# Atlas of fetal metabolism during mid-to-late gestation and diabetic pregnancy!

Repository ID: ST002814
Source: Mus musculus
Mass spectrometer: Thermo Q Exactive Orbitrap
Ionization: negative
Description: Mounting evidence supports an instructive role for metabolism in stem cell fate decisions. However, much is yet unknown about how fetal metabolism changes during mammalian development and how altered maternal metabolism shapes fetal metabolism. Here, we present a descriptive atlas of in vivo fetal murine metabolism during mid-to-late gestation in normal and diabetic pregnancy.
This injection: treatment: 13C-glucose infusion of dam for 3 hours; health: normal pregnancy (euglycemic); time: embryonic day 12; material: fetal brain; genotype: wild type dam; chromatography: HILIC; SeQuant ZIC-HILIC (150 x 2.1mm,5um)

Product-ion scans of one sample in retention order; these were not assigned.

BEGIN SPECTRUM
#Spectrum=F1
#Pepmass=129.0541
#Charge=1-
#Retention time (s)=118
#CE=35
m/e,relative abundance
59.012,6
85.064,100
86.068,4
87.044,3
END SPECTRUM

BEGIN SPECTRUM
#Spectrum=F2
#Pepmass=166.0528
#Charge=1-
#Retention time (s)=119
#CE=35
m/e,relative abundance
57.033,13
71.012,10
81.033,49
81.952,100
81.960,14
82.959,10
97.028,10
97.064,8
124.075,11
125.023,10
125.060,8
125.096,42
153.005,25
END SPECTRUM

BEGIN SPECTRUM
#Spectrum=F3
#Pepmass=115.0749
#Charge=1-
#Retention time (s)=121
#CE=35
m/e,relative abundance
71.012,14
75.290,3
92.303,3
106.283,4
115.075,100
END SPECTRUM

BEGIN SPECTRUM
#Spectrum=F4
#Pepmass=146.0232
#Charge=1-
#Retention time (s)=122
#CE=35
m/e,relative abundance
85.028,100
87.007,87
99.007,35
103.029,33
END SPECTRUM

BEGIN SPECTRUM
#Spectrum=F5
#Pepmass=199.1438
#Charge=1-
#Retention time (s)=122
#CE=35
m/e,relative abundance
58.992,11
68.994,11
128.995,49
135.044,19
146.986,8
181.133,100
182.136,4
END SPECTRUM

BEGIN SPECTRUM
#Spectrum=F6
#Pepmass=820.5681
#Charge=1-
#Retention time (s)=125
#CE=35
m/e,relative abundance
78.957,24
124.999,50
152.994,9
163.015,8
179.010,7
253.216,5
255.232,100
281.247,94
END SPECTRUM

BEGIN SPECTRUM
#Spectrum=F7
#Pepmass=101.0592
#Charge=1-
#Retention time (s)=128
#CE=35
m/e,relative abundance
56.994,42
57.033,1
60.992,22
73.028,2
99.041,3
101.059,100
END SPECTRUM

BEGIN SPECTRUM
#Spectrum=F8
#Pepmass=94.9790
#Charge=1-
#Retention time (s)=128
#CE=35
m/e,relative abundance
76.968,100
94.979,85
END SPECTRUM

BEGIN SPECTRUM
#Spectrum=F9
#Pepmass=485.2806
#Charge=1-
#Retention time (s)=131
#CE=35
m/e,relative abundance
53.918,1
53.921,5
469.251,1
485.280,100
END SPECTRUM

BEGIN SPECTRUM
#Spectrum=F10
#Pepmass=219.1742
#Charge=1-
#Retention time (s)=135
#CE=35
m/e,relative abundance
219.090,1
219.140,1
219.150,1
219.174,100
219.212,1
219.217,1
219.249,1
END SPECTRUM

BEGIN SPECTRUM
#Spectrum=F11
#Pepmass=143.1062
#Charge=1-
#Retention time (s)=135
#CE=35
m/e,relative abundance
78.998,2
83.048,1
99.044,3
99.080,2
99.924,3
143.106,100
END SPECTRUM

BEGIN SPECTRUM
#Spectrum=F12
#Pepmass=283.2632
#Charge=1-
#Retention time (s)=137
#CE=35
m/e,relative abundance
283.130,1
283.200,1
283.210,1
283.263,100
END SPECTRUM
